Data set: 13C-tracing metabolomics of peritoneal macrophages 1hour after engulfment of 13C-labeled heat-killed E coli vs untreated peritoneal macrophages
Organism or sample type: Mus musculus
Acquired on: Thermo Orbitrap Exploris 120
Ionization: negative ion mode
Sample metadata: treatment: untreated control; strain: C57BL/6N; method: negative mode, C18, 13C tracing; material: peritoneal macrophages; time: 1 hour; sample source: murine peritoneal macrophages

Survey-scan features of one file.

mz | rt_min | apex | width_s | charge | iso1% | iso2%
329.030 | 0.51 | 1.1e6 | 2 | 1 | 11 | -
354.061 | 0.52 | 1.3e6 | 3 | 1 | 11 | 4
126.965 | 0.52 | 8.8e5 | 6 | - | - | -
136.892 | 0.53 | 1.3e6 | 1 | - | - | -
352.997 | 0.53 | 9.2e5 | 4 | - | - | -
132.946 | 0.54 | 4.5e6 | 1 | - | - | -
135.895 | 0.54 | 1.0e6 | 2 | - | - | -
134.943 | 0.55 | 5.6e6 | 1 | - | - | -
196.895 | 0.55 | 5.4e6 | 2 | - | - | -
174.041 | 0.55 | 4.8e6 | 2 | 1 | 6 | -
291.083 | 0.55 | 4.5e6 | 1 | 1 | 12 | -
165.837 | 0.55 | 4.3e6 | 1 | - | - | -
145.963 | 0.55 | 3.1e6 | 2 | 1 | 5 | -
259.022 | 0.55 | 2.3e6 | 2 | 1 | 8 | 2
164.839 | 0.55 | 1.6e6 | 1 | - | - | -
168.991 | 0.55 | 9.7e5 | 1 | - | - | -
229.012 | 0.55 | 9.4e5 | 1 | - | - | -
343.995 | 0.55 | 2.5e7 | 1 | 1 | 10 | 1
132.946 | 0.55 | 1.6e7 | 1 | - | - | -
134.895 | 0.55 | 1.1e7 | 2 | - | - | -
170.833 | 0.55 | 7.3e6 | 2 | 1 | 6 | 51
146.046 | 0.55 | 7.0e6 | 2 | 1 | 10 | 4
194.947 | 0.55 | 6.3e6 | 1 | - | - | -
78.959 | 0.55 | 5.4e6 | 1 | - | - | -
132.030 | 0.55 | 5.1e6 | 1 | 1 | 7 | 3
176.936 | 0.55 | 4.9e6 | 1 | - | - | -
163.840 | 0.55 | 4.5e6 | 2 | - | - | -
136.892 | 0.55 | 3.5e6 | 3 | - | - | -
133.014 | 0.55 | 3.0e6 | 2 | 1 | 8 | 3
135.030 | 0.55 | 2.3e6 | 2 | 1 | 4 | -
324.094 | 0.55 | 2.2e6 | 1 | 1 | 15 | -
162.842 | 0.55 | 2.0e6 | 1 | - | - | -
342.000 | 0.55 | 1.5e6 | 1 | 1 | 11 | -
167.834 | 0.55 | 1.5e6 | 1 | - | - | -
174.829 | 0.55 | 1.4e6 | 2 | - | - | -
174.947 | 0.55 | 1.4e6 | 1 | - | - | -
191.020 | 0.55 | 1.0e6 | 2 | 1 | 10 | -
308.099 | 0.55 | 9.0e5 | 1 | 1 | 12 | -
185.013 | 0.55 | 8.9e5 | 1 | - | - | -
96.970 | 0.56 | 5.4e7 | 1 | - | - | -
89.024 | 0.56 | 7.4e6 | 1 | 1 | 4 | -
128.035 | 0.56 | 4.6e6 | 1 | 1 | 5 | -
159.965 | 0.56 | 4.5e6 | 1 | - | - | -
202.079 | 0.56 | 3.1e6 | 30 | - | - | -
155.866 | 0.56 | 1.3e6 | 2 | - | - | -
175.025 | 0.56 | 1.2e6 | 1 | 1 | 7 | -
287.052 | 0.56 | 1.1e6 | 1 | - | - | -
306.077 | 0.56 | 9.9e6 | 1 | 1 | 12 | 4
300.040 | 0.56 | 2.4e6 | 1 | 1 | 9 | -
153.869 | 0.56 | 2.1e6 | 2 | - | - | -
89.024 | 0.56 | 7.4e6 | 2 | 1 | 4 | -
166.018 | 0.56 | 1.9e6 | 1 | 1 | 16 | -
165.019 | 0.56 | 1.0e6 | 1 | - | - | -
126.965 | 0.56 | 9.3e5 | 4 | - | - | -
346.056 | 0.57 | 2.0e6 | 1 | 1 | 11 | -
197.032 | 0.59 | 9.2e5 | 1 | 1 | 8 | -
662.102 | 0.59 | 9.4e5 | 1 | 1 | 23 | 6
96.970 | 0.60 | 8.0e6 | 4 | - | - | -
124.007 | 0.60 | 2.9e7 | 1 | 1 | 2 | 4
237.091 | 0.60 | 1.3e7 | 1 | 1 | 9 | 5
249.022 | 0.60 | 4.8e6 | 1 | 1 | 4 | 9
362.106 | 0.60 | 3.1e6 | 1 | 1 | 9 | 8
271.004 | 0.60 | 1.2e6 | 2 | 1 | 5 | 10
499.052 | 0.60 | 1.1e6 | 1 | - | - | -
145.062 | 0.60 | 9.3e5 | 2 | 1 | 5 | -
215.033 | 0.61 | 1.1e6 | 1 | - | - | -
179.056 | 0.61 | 9.8e5 | 2 | 1 | 6 | -
235.974 | 0.62 | 9.1e5 | 5 | - | - | -
273.098 | 0.63 | 1.1e7 | 1 | - | - | -
171.103 | 0.63 | 7.8e6 | 1 | 1 | 9 | -
259.119 | 0.63 | 5.0e6 | 1 | - | - | -
215.092 | 0.63 | 4.3e6 | 1 | - | - | -
257.103 | 0.63 | 4.0e6 | 1 | 1 | 14 | -
168.989 | 0.63 | 3.8e6 | 1 | - | - | -
103.040 | 0.63 | 3.4e6 | 1 | 1 | 4 | -
187.098 | 0.63 | 3.3e6 | 1 | 1 | 10 | -
273.134 | 0.63 | 2.8e6 | 1 | - | - | -
229.108 | 0.63 | 2.5e6 | 1 | - | - | -
243.124 | 0.63 | 2.5e6 | 1 | - | - | -
271.119 | 0.63 | 2.3e6 | 1 | - | - | -
287.114 | 0.63 | 2.3e6 | 1 | - | - | -
241.108 | 0.63 | 2.2e6 | 1 | - | - | -
227.092 | 0.63 | 2.1e6 | 1 | - | - | -
203.092 | 0.63 | 2.0e6 | 1 | - | - | -
245.103 | 0.63 | 2.0e6 | 1 | - | - | -
229.144 | 0.63 | 1.9e6 | 1 | - | - | -
212.979 | 0.63 | 1.9e6 | 1 | - | - | -
301.129 | 0.63 | 1.9e6 | 1 | - | - | -
331.140 | 0.63 | 1.6e6 | 1 | - | - | -
285.134 | 0.63 | 1.6e6 | 2 | - | - | -
257.139 | 0.63 | 1.6e6 | 1 | 1 | 13 | -
199.098 | 0.63 | 1.6e6 | 1 | - | - | -
185.082 | 0.63 | 1.6e6 | 1 | - | - | -
201.113 | 0.63 | 1.6e6 | 1 | - | - | -
255.087 | 0.63 | 1.5e6 | 1 | - | - | -
313.129 | 0.63 | 1.5e6 | 1 | - | - | -
255.124 | 0.63 | 1.5e6 | 1 | - | - | -
289.129 | 0.63 | 1.5e6 | 1 | - | - | -
299.150 | 0.63 | 1.5e6 | 1 | - | - | -
226.996 | 0.63 | 1.4e6 | 1 | - | - | -
317.124 | 0.63 | 1.4e6 | 1 | - | - | -
87.009 | 0.63 | 1.4e6 | 1 | - | - | -
213.113 | 0.63 | 1.3e6 | 1 | - | - | -
243.087 | 0.63 | 1.3e6 | 1 | - | - | -
213.077 | 0.63 | 1.3e6 | 1 | - | - | -
345.155 | 0.63 | 1.3e6 | 1 | - | - | -
275.114 | 0.63 | 1.2e6 | 1 | - | - | -
231.087 | 0.63 | 1.2e6 | 1 | - | - | -
357.155 | 0.63 | 1.2e6 | 1 | - | - | -
361.150 | 0.63 | 1.1e6 | 1 | - | - | -
315.109 | 0.63 | 1.0e6 | 1 | - | - | -
285.098 | 0.63 | 1.0e6 | 1 | - | - | -
269.103 | 0.63 | 1.0e6 | 1 | - | - | -
371.171 | 0.63 | 9.7e5 | 1 | - | - | -
217.108 | 0.63 | 9.6e5 | 1 | - | - | -
331.176 | 0.63 | 9.5e5 | 1 | - | - | -
157.087 | 0.63 | 9.4e5 | 1 | - | - | -
303.109 | 0.63 | 9.0e5 | 1 | - | - | -
183.103 | 0.63 | 9.0e5 | 1 | - | - | -
159.103 | 0.63 | 8.9e5 | 1 | - | - | -
301.166 | 0.63 | 8.7e5 | 1 | - | - | -
297.134 | 0.63 | 8.6e5 | 1 | - | - | -
141.017 | 0.65 | 2.7e7 | 1 | - | - | -
99.006 | 0.66 | 8.6e6 | 1 | - | - | -
270.942 | 0.66 | 2.8e6 | 6 | - | - | -
310.935 | 0.66 | 2.8e6 | 6 | - | - | -
162.960 | 0.66 | 2.8e6 | 6 | - | - | -
228.932 | 0.66 | 2.3e6 | 6 | - | - | -
376.907 | 0.66 | 1.6e6 | 5 | - | - | -
244.963 | 0.66 | 1.6e6 | 5 | - | - | -
416.899 | 0.66 | 1.3e6 | 5 | - | - | -
334.896 | 0.66 | 1.1e6 | 5 | - | - | -
268.924 | 0.66 | 1.0e6 | 4 | - | - | -
400.868 | 0.66 | 9.5e5 | 5 | - | - | -
71.011 | 0.66 | 8.9e5 | 6 | - | - | -
141.017 | 0.66 | 3.8e7 | 1 | 1 | 4 | 1
482.871 | 0.66 | 9.1e5 | 5 | 1 | 10 | -
474.941 | 0.67 | 1.2e6 | 4 | 1 | 10 | -
166.994 | 0.67 | 9.7e5 | 6 | - | - | -
75.009 | 0.67 | 9.6e5 | 5 | - | - | -
498.902 | 0.67 | 8.9e5 | 4 | - | - | -
99.006 | 0.67 | 1.1e7 | 2 | 1 | 3 | 1
181.009 | 0.67 | 8.5e6 | 5 | 1 | 4 | 1
204.971 | 0.67 | 7.6e6 | 6 | 1 | 4 | -
127.001 | 0.67 | 5.0e6 | 5 | 1 | 4 | 2
286.974 | 0.67 | 4.3e6 | 5 | - | - | -
223.020 | 0.67 | 2.8e6 | 4 | 1 | 8 | -
263.013 | 0.67 | 2.7e6 | 3 | 1 | 7 | -
368.977 | 0.67 | 2.6e6 | 4 | - | - | -
345.016 | 0.67 | 2.3e6 | 3 | 1 | 9 | -
410.987 | 0.67 | 1.6e6 | 3 | - | - | -
182.989 | 0.67 | 1.3e6 | 4 | - | - | -
84.991 | 0.67 | 1.0e6 | 5 | - | - | -
387.026 | 0.67 | 9.1e5 | 3 | 1 | 14 | -
246.981 | 0.68 | 7.4e6 | 6 | 1 | 6 | 2
328.984 | 0.68 | 3.7e6 | 4 | 1 | 7 | -
113.022 | 0.68 | 3.2e6 | 3 | - | - | -
305.023 | 0.68 | 2.9e6 | 3 | 1 | 8 | -
352.945 | 0.68 | 2.5e6 | 6 | - | - | -
392.938 | 0.68 | 2.1e6 | 5 | 1 | 7 | -
434.949 | 0.68 | 1.6e6 | 4 | 1 | 10 | -
262.955 | 0.68 | 1.4e6 | 5 | - | - | -
450.980 | 0.68 | 1.2e6 | 3 | - | - | -
458.910 | 0.68 | 1.2e6 | 5 | 1 | 11 | -
100.986 | 0.68 | 1.1e6 | 4 | - | - | -
232.966 | 0.68 | 1.1e6 | 6 | - | - | -
344.958 | 0.68 | 8.6e5 | 5 | 1 | 8 | -
99.006 | 0.69 | 9.8e6 | 3 | 1 | 3 | 1
302.948 | 0.69 | 1.2e6 | 5 | - | - | -
156.991 | 0.69 | 1.2e6 | 5 | 1 | 5 | -
145.963 | 0.69 | 3.2e6 | 8 | - | - | -
141.017 | 0.70 | 3.3e7 | 3 | - | - | -
220.945 | 0.70 | 1.7e6 | 5 | 1 | 5 | 9
326.909 | 0.70 | 1.0e6 | 5 | - | - | -
368.919 | 0.70 | 9.2e5 | 5 | - | - | -
286.916 | 0.73 | 1.3e6 | 5 | - | - | -
116.929 | 0.74 | 1.7e6 | 4 | - | - | -
194.906 | 0.77 | 1.4e6 | 5 | - | - | -
116.929 | 0.79 | 2.1e6 | 2 | - | - | -
116.929 | 0.82 | 2.1e6 | 4 | - | - | -
145.963 | 0.85 | 2.5e6 | 1 | - | - | -
202.079 | 0.85 | 1.9e6 | 2 | - | - | -
217.003 | 0.85 | 1.3e6 | 2 | - | - | -
235.974 | 0.85 | 1.0e6 | 8 | - | - | -
145.963 | 0.88 | 2.4e6 | 4 | - | - | -
141.017 | 0.88 | 1.1e6 | 3 | - | - | -
217.003 | 0.91 | 1.8e6 | 9 | - | - | -
235.974 | 0.92 | 1.1e6 | 4 | - | - | -
145.963 | 0.99 | 2.5e6 | 2 | - | - | -
235.974 | 0.99 | 1.2e6 | 5 | - | - | -
116.929 | 1.02 | 2.2e6 | 4 | - | - | -
217.003 | 1.03 | 6.0e6 | 2 | 1 | 7 | 1
234.976 | 1.03 | 5.4e6 | 3 | 1 | 5 | 41
174.992 | 1.03 | 2.8e6 | 2 | 1 | 4 | 1
202.987 | 1.03 | 9.1e5 | 2 | 1 | 5 | -
132.982 | 1.03 | 8.7e5 | 2 | - | - | -
235.974 | 1.03 | 4.5e6 | 12 | 1 | 1 | 3
202.079 | 1.04 | 1.9e6 | 21 | - | - | -
145.963 | 1.08 | 2.5e6 | 1 | - | - | -
116.929 | 1.10 | 2.1e6 | 6 | - | - | -
145.963 | 1.10 | 2.4e6 | 2 | - | - | -
141.017 | 1.11 | 1.1e6 | 2 | - | - | -
145.963 | 1.15 | 2.4e6 | 2 | - | - | -
145.963 | 1.17 | 2.4e6 | 2 | - | - | -
116.929 | 1.17 | 1.8e6 | 2 | - | - | -
141.017 | 1.20 | 1.3e6 | 5 | - | - | -
145.963 | 1.21 | 2.4e6 | 3 | - | - | -
141.017 | 1.23 | 1.4e6 | 5 | - | - | -
235.974 | 1.23 | 2.8e6 | 33 | - | - | -
236.971 | 1.24 | 8.5e5 | 12 | - | - | -
141.017 | 1.30 | 1.4e6 | 2 | - | - | -
116.929 | 1.33 | 1.6e6 | 2 | - | - | -
141.017 | 1.33 | 1.4e6 | 2 | - | - | -
145.963 | 1.34 | 2.5e6 | 4 | - | - | -
141.017 | 1.41 | 1.5e6 | 3 | - | - | -
234.976 | 1.43 | 1.9e6 | 9 | - | - | -
145.963 | 1.44 | 2.4e6 | 3 | - | - | -
141.017 | 1.45 | 1.4e6 | 2 | - | - | -
145.963 | 1.47 | 2.4e6 | 2 | - | - | -
116.929 | 1.47 | 1.7e6 | 5 | - | - | -
145.963 | 1.51 | 2.3e6 | 2 | - | - | -
145.963 | 1.53 | 2.3e6 | 2 | - | - | -
141.017 | 1.53 | 1.4e6 | 4 | - | - | -
202.079 | 1.54 | 1.9e6 | 12 | - | - | -
234.976 | 1.56 | 2.0e6 | 14 | - | - | -
141.017 | 1.56 | 1.6e6 | 1 | - | - | -
116.929 | 1.61 | 1.6e6 | 7 | - | - | -
141.017 | 1.61 | 1.7e6 | 3 | - | - | -
187.098 | 1.67 | 1.3e6 | 1 | 1 | 10 | -
273.098 | 1.70 | 3.3e6 | 1 | 1 | 12 | -
259.119 | 1.71 | 1.8e6 | 1 | 1 | 11 | -
103.040 | 1.71 | 1.3e6 | 2 | 1 | 5 | -
201.113 | 1.71 | 1.0e6 | 1 | 1 | 10 | -
215.092 | 1.72 | 1.5e6 | 2 | 1 | 11 | -
171.103 | 1.73 | 6.9e6 | 1 | 1 | 10 | -
207.012 | 1.73 | 9.4e5 | 1 | - | - | -
168.989 | 1.73 | 3.5e6 | 1 | - | - | -
212.979 | 1.73 | 1.9e6 | 1 | - | - | -
221.082 | 1.74 | 4.0e6 | 1 | 1 | 15 | -
173.118 | 1.74 | 1.6e6 | 3 | 1 | 11 | -
215.129 | 1.74 | 1.2e6 | 1 | 1 | 10 | -
201.077 | 1.75 | 1.4e6 | 3 | - | - | -
273.134 | 1.75 | 1.4e6 | 4 | 1 | 15 | -
217.108 | 1.75 | 1.0e6 | 3 | 1 | 9 | -
236.096 | 1.76 | 1.5e6 | 1 | - | - | -
287.114 | 1.76 | 1.5e6 | 3 | 1 | 14 | -
241.072 | 1.76 | 2.8e6 | 1 | 2 | 25 | -
345.155 | 1.77 | 2.0e6 | 4 | 1 | 17 | -
87.009 | 1.77 | 1.5e6 | 2 | - | - | -
333.156 | 1.77 | 1.1e6 | 5 | 1 | 15 | -
248.080 | 1.77 | 1.7e7 | 1 | 2 | 25 | -
185.118 | 1.77 | 2.9e6 | 2 | 1 | 11 | -
187.134 | 1.77 | 2.8e6 | 2 | 1 | 10 | -
447.187 | 1.77 | 2.5e6 | 2 | 1 | 22 | -
497.167 | 1.77 | 2.4e6 | 1 | 1 | 25 | 9
281.143 | 1.77 | 1.9e6 | 2 | 1 | 11 | -
249.078 | 1.77 | 1.3e6 | 1 | 2 | 35 | -
289.129 | 1.77 | 1.1e6 | 5 | - | - | -
303.145 | 1.78 | 1.4e6 | 4 | 1 | 15 | -
389.182 | 1.78 | 1.1e6 | 6 | 1 | 27 | -
375.166 | 1.78 | 8.9e5 | 7 | 1 | 22 | -
331.140 | 1.78 | 4.6e6 | 3 | 1 | 17 | -
255.088 | 1.78 | 1.8e6 | 2 | 2 | 20 | -
243.124 | 1.78 | 1.2e6 | 6 | 1 | 11 | -
251.096 | 1.78 | 1.2e6 | 1 | 1 | 11 | -
319.140 | 1.78 | 1.2e6 | 3 | 1 | 19 | -
329.161 | 1.78 | 3.3e6 | 2 | 1 | 18 | -
279.127 | 1.78 | 2.7e6 | 2 | 1 | 15 | -
317.124 | 1.78 | 2.3e6 | 3 | 1 | 14 | -
227.129 | 1.78 | 1.4e6 | 4 | 1 | 14 | -
115.076 | 1.78 | 8.6e5 | 2 | - | - | -
185.082 | 1.79 | 3.2e6 | 3 | - | - | -
271.119 | 1.79 | 2.8e6 | 3 | 1 | 16 | -
299.045 | 1.79 | 1.9e6 | 4 | 1 | 6 | 12
257.103 | 1.79 | 3.7e6 | 4 | 1 | 12 | -
87.009 | 1.79 | 1.9e6 | 2 | - | - | -
241.108 | 1.80 | 2.5e6 | 3 | 1 | 13 | -
240.081 | 1.80 | 2.0e6 | 5 | - | - | -
377.182 | 1.80 | 1.0e6 | 2 | 1 | 18 | -
363.166 | 1.80 | 8.8e5 | 2 | 1 | 15 | -
317.161 | 1.80 | 4.0e6 | 2 | 1 | 19 | -
387.203 | 1.80 | 2.1e6 | 2 | 1 | 20 | -
257.139 | 1.80 | 1.5e6 | 2 | 1 | 12 | -
127.001 | 1.80 | 8.8e5 | 12 | - | - | -
239.092 | 1.81 | 3.7e6 | 2 | 1 | 13 | -
259.155 | 1.81 | 2.9e6 | 2 | 1 | 12 | -
275.054 | 1.81 | 1.9e6 | 5 | - | - | -
221.067 | 1.81 | 8.6e5 | 5 | - | - | -
239.078 | 1.81 | 2.6e7 | 5 | - | - | -
299.099 | 1.81 | 9.7e6 | 5 | 1 | 8 | 2
240.077 | 1.81 | 2.8e6 | 5 | 1 | 11 | 5
241.075 | 1.81 | 1.8e6 | 5 | 1 | 7 | -
343.140 | 1.81 | 1.2e6 | 5 | 1 | 21 | -
243.160 | 1.81 | 1.2e6 | 2 | 1 | 13 | -
300.098 | 1.81 | 8.4e5 | 5 | 1 | 24 | -
285.083 | 1.82 | 4.6e6 | 5 | 1 | 6 | -
199.134 | 1.82 | 1.0e6 | 2 | 1 | 15 | -
305.161 | 1.82 | 9.9e5 | 5 | 1 | 17 | -
445.244 | 1.82 | 8.6e5 | 2 | 1 | 30 | -
375.202 | 1.82 | 1.3e6 | 2 | 1 | 19 | -
533.224 | 1.82 | 6.1e6 | 2 | 1 | 24 | 6
215.092 | 1.82 | 4.6e6 | 3 | 1 | 10 | -
283.119 | 1.82 | 9.7e5 | 6 | - | - | -
357.156 | 1.82 | 9.1e5 | 7 | 1 | 24 | -
431.229 | 1.83 | 1.2e6 | 3 | 1 | 20 | -
275.114 | 1.83 | 1.1e6 | 2 | 1 | 13 | -
371.171 | 1.83 | 8.8e5 | 10 | - | - | -
317.197 | 1.83 | 1.7e6 | 2 | 1 | 17 | -
295.119 | 1.83 | 9.9e5 | 3 | 1 | 15 | -
141.017 | 1.84 | 3.1e6 | 21 | - | - | -
253.108 | 1.84 | 1.0e6 | 4 | 1 | 15 | -
313.129 | 1.84 | 1.5e6 | 4 | 1 | 17 | -
373.187 | 1.85 | 1.4e6 | 6 | 1 | 21 | -
359.171 | 1.85 | 1.4e6 | 10 | - | - | -
387.166 | 1.85 | 9.5e5 | 6 | 1 | 21 | -
99.045 | 1.85 | 9.2e5 | 8 | - | - | -
287.150 | 1.85 | 1.2e6 | 4 | 1 | 19 | -
431.192 | 1.85 | 1.0e6 | 3 | 1 | 21 | -
207.106 | 1.85 | 1.0e6 | 8 | - | - | -
315.145 | 1.86 | 2.1e6 | 5 | 1 | 18 | -
227.129 | 1.86 | 8.5e5 | 3 | 1 | 18 | -
301.129 | 1.86 | 1.7e6 | 7 | 1 | 17 | -
237.098 | 1.86 | 8.9e5 | 10 | - | - | -
283.137 | 1.87 | 1.1e6 | 2 | - | - | -
242.176 | 1.87 | 1.2e7 | 2 | 1 | 15 | -
301.166 | 1.87 | 1.1e6 | 3 | 1 | 13 | -
187.134 | 1.87 | 1.0e6 | 2 | - | - | -
347.171 | 1.87 | 9.5e5 | 6 | 1 | 17 | -
619.261 | 1.87 | 3.3e6 | 2 | 1 | 33 | 7
315.181 | 1.87 | 2.4e6 | 2 | 1 | 18 | -
373.150 | 1.87 | 1.1e6 | 3 | - | - | -
361.187 | 1.87 | 1.0e6 | 4 | 1 | 22 | -
277.184 | 1.88 | 2.0e6 | 2 | 1 | 18 | -
201.150 | 1.88 | 1.2e6 | 3 | 1 | 14 | -
309.153 | 1.88 | 8.9e5 | 2 | 1 | 18 | -
265.148 | 1.89 | 7.1e7 | 2 | 1 | 13 | 4
297.153 | 1.89 | 7.0e7 | 2 | 1 | 17 | 5
221.121 | 1.89 | 1.3e7 | 8 | 1 | 10 | 3
417.213 | 1.89 | 1.1e6 | 9 | 1 | 28 | -
397.078 | 1.89 | 8.8e5 | 2 | - | - | -
241.145 | 1.90 | 1.2e6 | 4 | 1 | 13 | -
357.192 | 1.90 | 8.7e5 | 8 | - | - | -
291.200 | 1.90 | 1.4e6 | 2 | 1 | 17 | -
161.100 | 1.90 | 1.0e6 | 11 | - | - | -
253.145 | 1.91 | 1.2e6 | 2 | - | - | -
282.208 | 1.91 | 1.1e6 | 2 | 1 | 17 | -
243.160 | 1.91 | 1.9e6 | 2 | 1 | 12 | -
705.298 | 1.91 | 1.6e6 | 2 | 1 | 37 | -
323.169 | 1.91 | 1.1e6 | 2 | 1 | 22 | -
311.169 | 1.92 | 2.0e8 | 2 | 1 | 19 | 4
279.164 | 1.92 | 3.3e6 | 2 | 1 | 12 | -
411.094 | 1.92 | 3.0e6 | 1 | 1 | 20 | -
623.345 | 1.92 | 2.6e6 | 1 | 1 | 36 | -
331.176 | 1.92 | 1.5e6 | 3 | 1 | 15 | -
393.172 | 1.92 | 1.1e6 | 2 | 1 | 20 | -
309.174 | 1.92 | 5.9e6 | 2 | 1 | 15 | 20
134.895 | 1.92 | 3.3e6 | 6 | - | - | -
136.892 | 1.92 | 1.1e6 | 6 | - | - | -
601.323 | 1.93 | 1.1e6 | 2 | 1 | 33 | -
415.197 | 1.93 | 1.1e6 | 8 | 1 | 30 | -
353.200 | 1.93 | 3.9e6 | 1 | 1 | 16 | -
554.346 | 1.93 | 3.1e6 | 2 | 1 | 29 | -
325.184 | 1.94 | 1.4e8 | 2 | 1 | 19 | 5
213.150 | 1.94 | 2.2e7 | 1 | 1 | 14 | 1
293.179 | 1.94 | 5.9e6 | 2 | 1 | 14 | 5
215.165 | 1.94 | 5.3e6 | 2 | 1 | 14 | -
397.227 | 1.94 | 2.2e6 | 1 | 1 | 21 | -
651.376 | 1.94 | 1.6e6 | 1 | 1 | 40 | -
299.186 | 1.94 | 1.5e6 | 2 | 1 | 20 | -
425.110 | 1.94 | 1.5e6 | 2 | 1 | 33 | -
791.334 | 1.94 | 1.3e6 | 2 | 1 | 42 | -
255.160 | 1.94 | 1.1e6 | 2 | 1 | 16 | -
277.145 | 1.94 | 8.5e5 | 2 | - | - | -
323.190 | 1.95 | 1.0e6 | 2 | - | - | -
199.134 | 1.96 | 1.2e6 | 7 | 1 | 13 | -
339.200 | 1.96 | 6.2e7 | 2 | 1 | 21 | 5
762.585 | 1.96 | 1.7e6 | 13 | 1 | 29 | -
480.310 | 1.97 | 2.4e6 | 3 | 1 | 24 | -
337.206 | 1.97 | 2.1e6 | 1 | 1 | 16 | 19
293.176 | 1.98 | 3.5e6 | 2 | 1 | 20 | -
473.283 | 1.98 | 1.5e6 | 2 | 1 | 28 | 11
343.213 | 1.98 | 1.4e6 | 2 | 1 | 21 | -
381.232 | 1.99 | 1.2e6 | 2 | 1 | 23 | -
366.222 | 1.99 | 1.1e6 | 2 | - | - | -
345.192 | 1.99 | 9.4e5 | 3 | 1 | 20 | -
227.165 | 2.00 | 4.2e6 | 2 | 1 | 14 | -
401.302 | 2.00 | 2.7e6 | 2 | 1 | 25 | -
761.582 | 2.00 | 3.3e6 | 16 | - | - | -
229.181 | 2.01 | 2.4e6 | 3 | 1 | 17 | -
277.145 | 2.01 | 1.8e6 | 2 | 1 | 17 | -
666.060 | 2.01 | 1.3e6 | 1 | 1 | 39 | -
215.165 | 2.02 | 1.7e6 | 2 | 1 | 13 | -
143.108 | 2.02 | 3.2e6 | 3 | 1 | 10 | -
240.059 | 2.03 | 3.4e6 | 2 | 1 | 7 | 7
790.561 | 2.03 | 2.1e6 | 20 | - | - | -
473.403 | 2.03 | 8.7e5 | 2 | 1 | 33 | -
239.060 | 2.03 | 2.1e7 | 2 | 1 | 7 | 10
223.028 | 2.03 | 8.4e6 | 2 | 1 | 5 | 8
293.176 | 2.03 | 2.1e6 | 2 | 1 | 17 | -
224.028 | 2.03 | 1.3e6 | 2 | - | - | -
